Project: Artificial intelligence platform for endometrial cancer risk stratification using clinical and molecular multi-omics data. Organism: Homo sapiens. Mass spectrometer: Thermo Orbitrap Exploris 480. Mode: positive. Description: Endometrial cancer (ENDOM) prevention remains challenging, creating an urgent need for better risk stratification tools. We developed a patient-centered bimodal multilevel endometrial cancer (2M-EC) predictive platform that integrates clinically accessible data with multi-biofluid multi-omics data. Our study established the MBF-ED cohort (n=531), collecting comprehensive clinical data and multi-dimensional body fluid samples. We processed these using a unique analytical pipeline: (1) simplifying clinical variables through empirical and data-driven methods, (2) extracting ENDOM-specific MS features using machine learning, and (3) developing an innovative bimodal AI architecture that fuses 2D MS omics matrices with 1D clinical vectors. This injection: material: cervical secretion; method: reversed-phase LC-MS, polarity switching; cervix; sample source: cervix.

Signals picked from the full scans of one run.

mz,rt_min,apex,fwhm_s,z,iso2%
710.077,4.03,2.0e7,4,-,-
827.921,4.03,1.8e7,5,3,-
709.934,4.03,1.8e7,4,1,-
993.906,4.03,1.7e7,5,-,-
993.304,4.03,1.7e7,5,1,-
828.422,4.03,1.6e7,5,-,-
709.791,4.03,1.6e7,5,1,-
621.444,4.03,1.5e7,5,-,-
621.318,4.03,1.5e7,4,-,-
710.220,4.03,1.3e7,4,-,-
621.193,4.03,1.2e7,3,2,-
140.002,4.03,1.2e7,130,-,-
994.106,4.03,1.1e7,5,-,-
102.128,4.03,1.1e7,13,-,-
621.569,4.03,1.0e7,4,-,-
710.364,4.03,1.0e7,4,-,-
993.104,4.03,7.0e6,5,-,-
827.754,4.03,6.8e6,4,1,-
709.648,4.03,5.1e6,5,1,-
621.820,4.03,4.7e6,4,-,-
997.901,4.03,4.2e6,5,1,-
79.018,4.05,5.1e6,36,-,-
476.306,4.07,1.1e7,3,1,4
215.125,4.14,3.2e7,7,1,-
520.333,4.14,9.7e6,3,1,5
98.975,4.18,8.7e6,12,-,-
564.359,4.19,9.3e6,4,1,6
102.128,4.20,1.2e7,5,-,-
608.385,4.25,7.2e6,3,1,8
652.411,4.31,5.4e6,3,1,9
102.128,4.41,1.3e7,11,-,-
98.975,4.50,6.8e6,9,-,-
271.152,4.50,5.3e6,6,1,-
489.314,4.57,4.6e6,4,2,-
316.173,4.57,4.3e6,9,1,-
98.975,4.58,6.2e6,3,-,-
511.327,4.59,4.7e6,4,2,-
533.340,4.62,5.7e6,4,2,-
210.110,4.63,1.1e7,4,1,-
170.118,4.63,9.2e6,4,1,-
555.354,4.65,5.4e6,3,2,-
98.975,4.67,6.2e6,4,-,-
577.367,4.67,4.8e6,3,2,-
599.380,4.69,4.4e6,4,2,-
273.167,4.70,1.1e8,7,1,2
251.186,4.70,2.1e7,7,1,-
158.012,4.71,6.1e6,124,-,-
621.393,4.71,4.3e6,3,2,-
205.083,4.83,1.9e7,3,1,-
91.054,4.84,1.0e7,3,1,-
88.112,4.86,5.4e6,7,-,-
102.128,4.98,2.2e7,32,-,-
98.975,5.04,5.6e6,38,-,-
253.109,5.07,7.0e7,4,2,-
254.107,5.07,4.4e7,4,2,-
505.210,5.07,2.9e7,4,1,62
255.106,5.07,7.2e6,4,2,-
185.115,5.11,4.8e6,5,1,-
309.227,5.15,3.6e7,6,1,2
331.209,5.16,8.7e7,7,1,3
581.043,5.28,5.9e6,3,3,-
566.367,5.28,4.6e6,4,3,-
595.718,5.29,4.7e6,4,3,-
625.069,5.30,6.7e6,3,3,-
610.393,5.30,6.2e6,3,3,-
654.420,5.31,7.2e6,3,3,-
669.095,5.31,5.7e6,5,3,-
639.744,5.31,5.3e6,4,3,-
550.356,5.32,8.0e6,4,2,-
539.600,5.32,6.3e6,3,-,-
713.121,5.32,6.3e6,3,3,-
698.446,5.32,5.2e6,4,3,-
539.350,5.32,5.0e6,3,2,-
683.770,5.32,5.0e6,4,3,-
528.594,5.32,4.5e6,3,-,-
572.620,5.34,9.0e6,3,-,-
561.363,5.34,7.7e6,3,2,-
572.369,5.34,7.4e6,3,2,-
550.607,5.34,7.2e6,3,-,-
561.614,5.34,6.4e6,3,-,-
727.796,5.34,5.7e6,3,3,-
742.472,5.34,4.4e6,5,3,-
616.646,5.35,1.2e7,3,-,-
605.640,5.35,1.1e7,3,2,-
594.633,5.35,1.1e7,3,2,-
616.395,5.35,1.0e7,3,2,-
583.627,5.35,8.7e6,4,2,-
605.389,5.35,8.3e6,4,2,-
583.376,5.35,8.1e6,3,2,-
594.382,5.35,7.6e6,5,2,-
627.653,5.36,1.1e7,3,-,-
638.659,5.36,9.9e6,3,-,-
627.402,5.36,9.9e6,3,2,-
649.666,5.36,9.7e6,3,-,-
638.408,5.36,9.0e6,5,2,-
649.414,5.36,8.4e6,5,2,-
540.950,5.36,4.7e6,3,-,-
704.698,5.37,9.0e6,3,2,-
660.672,5.37,8.8e6,3,2,-
682.685,5.37,8.8e6,4,-,-
575.970,5.37,7.9e6,3,-,-
671.679,5.37,7.7e6,4,2,-
693.691,5.37,7.6e6,4,2,-
715.955,5.37,7.1e6,5,2,-
660.421,5.37,7.0e6,5,2,-
682.434,5.37,6.4e6,5,2,-
671.427,5.37,6.3e6,5,2,-
576.372,5.37,6.3e6,3,-,-
693.439,5.37,5.8e6,6,2,-
704.447,5.37,5.6e6,4,2,-
549.755,5.37,5.4e6,3,-,-
558.360,5.37,5.2e6,3,-,-
558.761,5.37,4.8e6,3,-,-
558.560,5.37,4.6e6,3,-,-
567.165,5.37,4.3e6,3,-,-
611.392,5.38,8.9e6,3,-,-
593.781,5.38,8.0e6,3,-,-
585.176,5.38,7.1e6,3,-,-
576.171,5.38,7.0e6,3,-,-
584.976,5.38,6.8e6,3,-,-
715.705,5.38,6.8e6,4,-,-
737.718,5.38,6.6e6,3,-,-
593.982,5.38,6.6e6,3,-,-
611.191,5.38,6.5e6,3,-,-
567.366,5.38,6.3e6,3,1,-
611.592,5.38,6.0e6,3,-,-
726.711,5.38,5.9e6,3,2,-
748.724,5.38,5.1e6,3,-,-
602.386,5.38,4.9e6,4,-,-
602.787,5.38,4.9e6,3,-,-
737.465,5.38,4.6e6,4,2,-
759.478,5.38,4.6e6,4,2,-
584.776,5.38,4.5e6,3,-,-
594.182,5.38,4.4e6,3,-,-
655.417,5.39,9.0e6,3,1,29
602.587,5.39,8.5e6,3,-,-
664.423,5.39,7.7e6,4,-,-
646.613,5.39,7.2e6,3,-,-
638.008,5.39,7.1e6,4,-,-
637.807,5.39,7.0e6,3,-,-
629.003,5.39,6.9e6,4,-,-
646.813,5.39,6.8e6,3,-,-
629.202,5.39,6.8e6,4,-,-
673.029,5.39,6.5e6,3,-,-
620.397,5.39,6.2e6,3,-,-
620.197,5.39,6.1e6,3,-,-
673.228,5.39,6.0e6,3,-,-
781.993,5.39,6.0e6,3,-,-
655.618,5.39,5.8e6,3,-,-
646.412,5.39,5.6e6,4,-,-
655.819,5.39,5.3e6,2,-,-
628.801,5.39,5.2e6,3,-,-
681.832,5.39,5.0e6,4,-,-
726.460,5.39,4.8e6,4,2,-
619.997,5.39,4.7e6,3,-,-
647.014,5.39,4.5e6,3,-,-
759.731,5.39,4.3e6,3,2,-
637.607,5.39,4.3e6,4,-,-
781.744,5.39,4.2e6,3,-,-
708.448,5.40,7.5e6,3,1,-
664.223,5.40,6.5e6,3,-,-
699.444,5.40,6.5e6,3,-,-
600.551,5.40,6.1e6,3,-,-
699.644,5.40,5.7e6,3,-,-
690.840,5.40,4.7e6,3,-,-
699.846,5.40,4.5e6,2,-,-
673.428,5.40,4.5e6,3,2,-
743.670,5.40,4.3e6,3,-,-
171.149,5.41,1.2e7,3,-,-
637.407,5.41,4.5e6,3,-,-
607.889,5.41,4.4e6,3,3,-
674.095,5.41,4.3e6,2,-,-
367.269,5.56,1.2e7,7,1,-
389.251,5.57,1.5e7,7,1,-
384.295,5.57,7.0e6,7,-,-
246.243,5.73,1.4e7,4,-,-
202.216,5.80,5.6e6,3,-,-
399.177,5.85,4.4e7,4,1,-
394.222,5.85,3.6e7,4,1,-
209.117,5.85,2.4e7,4,1,-
135.080,5.85,6.0e6,3,-,-
377.195,5.85,4.3e6,3,-,-
442.337,5.91,7.8e6,7,-,-
297.086,5.93,1.1e7,4,-,-
447.292,5.93,5.3e6,7,-,-
352.245,6.03,6.2e6,5,-,-
228.269,6.33,1.6e8,5,1,1
274.274,6.34,1.0e8,4,1,2
296.256,6.34,5.9e6,3,-,-
226.180,6.36,2.4e7,4,1,-
266.173,6.36,1.7e7,4,1,-
277.189,6.37,1.5e7,4,1,-
255.207,6.37,1.3e7,4,1,-
230.248,6.42,5.2e7,4,1,-
288.290,6.48,7.1e7,4,1,2
209.117,6.49,7.2e6,4,-,-
381.167,6.49,5.1e6,4,1,-
376.212,6.51,2.0e7,4,1,-
191.107,6.51,4.8e6,4,-,-
244.264,6.54,6.7e6,4,1,-
272.259,6.55,4.7e6,4,-,-
250.178,6.58,3.9e7,4,1,-
228.196,6.58,2.7e7,4,1,-
193.159,6.58,4.9e6,4,-,-
288.290,6.62,7.5e7,4,1,-
310.272,6.62,4.6e6,4,-,-
530.234,6.63,1.3e7,4,1,7
102.128,6.67,7.5e7,42,-,-
244.264,6.69,4.4e6,5,-,-
304.299,6.73,1.8e9,5,1,3
212.237,6.73,4.6e7,5,1,-
91.053,6.73,7.9e6,5,-,-
91.055,6.73,6.6e6,5,-,-
776.146,6.74,4.9e6,3,-,-
376.259,6.77,1.6e8,3,1,3
477.380,6.77,3.2e7,3,1,-
393.286,6.77,2.2e7,3,1,-
398.241,6.77,2.0e7,4,1,-
463.364,6.77,1.2e7,3,1,-
477.346,6.77,5.5e6,3,1,-
434.312,6.78,8.4e6,4,1,21
296.259,6.78,4.8e6,7,-,-
290.269,6.79,8.8e6,4,-,-
336.251,6.79,8.2e6,6,1,-
437.176,6.80,9.9e6,4,1,-
232.133,6.85,3.3e8,4,1,1
254.115,6.85,2.2e7,4,1,-
188.071,6.85,6.9e6,4,-,-
203.094,6.85,5.0e6,4,-,-
478.322,6.86,4.2e6,3,1,-
256.300,6.87,5.8e7,5,1,2
118.123,6.88,5.8e7,54,-,-
302.305,6.88,2.9e7,4,1,-
181.101,6.88,1.5e7,3,1,-
295.130,6.88,1.4e7,3,1,-
304.283,6.89,4.3e6,5,-,-
102.128,6.93,9.4e7,17,-,-
436.168,6.95,7.2e6,4,2,-
258.279,6.96,1.4e7,4,1,-
334.235,7.01,5.8e6,11,1,-
316.321,7.03,2.1e7,5,1,-
297.133,7.05,5.1e6,8,1,-
489.225,7.06,1.6e7,3,1,-
453.188,7.06,1.2e7,5,1,-
676.484,7.06,4.5e6,5,1,-
484.269,7.07,1.4e7,4,1,-
209.117,7.07,8.1e6,4,1,-
632.458,7.08,7.3e6,4,1,-
102.128,7.09,1.0e8,9,-,-
74.060,7.09,1.6e7,63,-,-
119.086,7.09,1.5e7,3,-,-
380.331,7.09,6.4e6,5,1,-
415.211,7.10,1.2e8,3,1,5
437.193,7.10,8.2e7,4,1,4
473.264,7.10,2.8e7,5,1,7
453.167,7.10,1.4e7,4,1,7
588.432,7.10,1.1e7,4,1,-
432.238,7.10,8.2e6,3,1,-
135.080,7.10,5.4e6,6,-,-
358.201,7.13,3.5e7,4,1,-
544.405,7.13,1.6e7,4,1,-
191.107,7.13,7.0e6,4,-,-
621.276,7.14,1.0e7,5,1,13
304.285,7.15,9.9e6,5,1,-
500.379,7.16,1.8e7,4,1,-
683.319,7.16,4.9e6,3,1,-
493.258,7.16,4.6e6,3,1,-
118.123,7.18,6.3e7,17,-,-
456.353,7.18,2.0e7,4,1,-
412.327,7.21,1.5e7,5,1,-
417.282,7.21,6.3e6,3,1,-
395.300,7.21,4.9e6,4,1,-
437.193,7.22,2.9e7,5,-,-
332.331,7.24,6.1e6,5,1,-
453.188,7.25,8.6e6,5,1,-
373.256,7.25,8.3e6,3,1,-
351.274,7.25,8.1e6,3,1,-
368.301,7.25,7.9e6,3,1,-
88.112,7.26,2.6e7,58,-,-
329.230,7.28,6.9e6,3,1,-
414.300,7.28,5.3e6,4,1,-
307.248,7.29,9.0e6,3,1,-
285.204,7.32,4.9e6,4,-,-
282.279,7.34,5.0e6,5,1,-
338.266,7.36,1.1e7,4,1,-
336.251,7.36,1.0e7,13,-,-
530.234,7.36,9.7e6,5,1,-
102.128,7.39,1.1e8,15,-,-
330.336,7.41,9.4e6,5,1,-
118.123,7.44,7.4e7,13,-,-
132.138,7.44,6.3e7,66,-,-
88.112,7.44,3.1e7,9,-,-
338.266,7.46,1.5e7,4,1,-
298.274,7.47,6.5e6,4,1,-
296.258,7.49,5.4e6,5,1,-
316.224,7.52,6.4e6,5,1,-
294.243,7.53,7.6e6,5,1,-
74.060,7.55,1.7e7,27,-,-
318.240,7.55,8.2e6,6,1,-
278.248,7.55,6.3e6,4,1,-
334.235,7.55,4.8e6,9,1,-
118.123,7.62,8.0e7,10,-,-
102.128,7.63,1.4e8,17,-,-
704.515,7.68,4.6e6,4,-,-
433.177,7.69,1.3e7,3,1,30
491.230,7.69,5.2e6,3,1,32
118.122,7.70,8.4e7,5,-,-
316.224,7.70,7.7e6,4,1,-
102.128,7.71,1.4e8,9,-,-
132.138,7.71,7.4e7,18,-,-
280.264,7.71,6.9e7,3,1,2
320.256,7.71,5.8e7,3,1,2
88.112,7.71,3.4e7,23,-,-
263.237,7.71,1.6e7,3,1,-
660.489,7.71,7.2e6,4,1,-
245.226,7.71,6.4e6,3,1,-
616.463,7.74,9.6e6,4,1,-
572.436,7.78,1.4e7,4,1,7
528.410,7.81,2.0e7,3,1,6
484.384,7.84,2.1e7,3,1,-
489.340,7.84,4.5e6,3,1,-
301.141,7.88,7.7e6,4,1,-
280.264,7.89,1.3e8,4,1,2
318.240,7.89,9.5e7,5,1,-
320.256,7.89,6.3e7,5,1,2
263.237,7.89,3.2e7,5,1,-
149.023,7.89,2.0e7,4,1,-
440.358,7.89,1.7e7,3,1,-
245.227,7.89,1.2e7,5,1,-
251.237,7.89,7.8e6,5,1,-
445.313,7.89,6.5e6,3,1,-
423.331,7.89,5.5e6,3,1,-
296.258,7.90,1.1e8,5,1,2
279.232,7.90,3.2e7,5,1,-
354.311,7.90,1.2e7,5,1,-
200.201,7.91,2.8e7,3,1,-
261.222,7.91,5.7e6,4,1,-
118.123,7.92,8.3e7,6,-,-
132.138,7.92,7.6e7,6,-,-
396.332,7.93,8.8e6,4,1,-
401.287,7.93,8.2e6,4,1,-
379.305,7.93,7.7e6,4,1,-
810.556,7.95,5.7e6,3,1,-
335.279,7.98,1.0e7,4,1,-
357.261,7.98,7.0e6,4,1,-
766.530,7.99,7.6e6,4,1,24
297.262,8.00,9.5e6,4,-,-
319.244,8.00,8.0e6,4,-,-
261.222,8.00,5.1e6,4,1,-
118.123,8.01,8.7e7,6,-,-
722.504,8.02,9.6e6,4,1,13
313.235,8.02,4.5e6,3,-,-
642.342,8.03,9.4e6,3,1,13
678.478,8.05,1.2e7,4,1,9
494.324,8.07,4.8e6,5,1,-
586.452,8.07,4.2e6,4,1,-
634.452,8.09,1.4e7,4,1,10
542.426,8.11,5.5e6,4,1,-
590.426,8.12,1.4e7,5,1,8
498.400,8.14,6.0e6,5,1,-
118.123,8.17,9.4e7,9,-,-
544.339,8.17,1.5e7,4,1,7
546.400,8.17,1.3e7,4,1,7
320.256,8.19,3.9e7,7,1,2
298.274,8.19,3.4e7,7,1,-
339.300,8.19,8.5e6,6,1,18
454.373,8.19,5.7e6,4,1,-
502.373,8.20,1.0e7,4,1,-
542.321,8.21,1.5e7,4,1,-
520.339,8.22,6.3e7,4,1,6
280.264,8.23,4.7e7,6,1,2
263.237,8.23,1.5e7,6,1,-
245.226,8.23,5.6e6,6,1,-
502.292,8.24,8.5e6,3,1,13
458.347,8.24,5.0e6,5,1,-
400.342,8.25,8.6e6,4,1,-
530.287,8.25,5.9e6,4,1,-
658.510,8.25,4.7e6,8,1,-
614.483,8.29,6.6e6,9,1,-
478.292,8.30,9.5e6,3,1,-
644.494,8.31,6.0e6,4,1,-
506.287,8.31,4.7e6,4,1,-
382.440,8.32,1.6e8,5,1,4
118.123,8.32,1.1e8,5,-,-
570.457,8.34,9.2e6,9,1,-
512.415,8.34,7.5e6,4,-,-
600.468,8.34,5.8e6,4,1,-
526.431,8.37,1.1e7,8,1,6
546.355,8.38,5.0e6,4,1,-
556.442,8.39,6.6e6,4,1,-
468.389,8.39,5.3e6,4,1,-
118.123,8.40,1.0e8,11,-,-
496.339,8.41,2.3e7,4,-,-
482.405,8.41,9.9e6,8,1,7
518.321,8.41,5.2e6,4,-,-
443.334,8.44,4.7e6,8,1,-
808.584,8.45,1.2e7,30,1,-
438.379,8.45,6.6e6,8,1,-
301.216,8.46,7.3e6,4,-,-
782.568,8.49,1.8e7,66,1,-
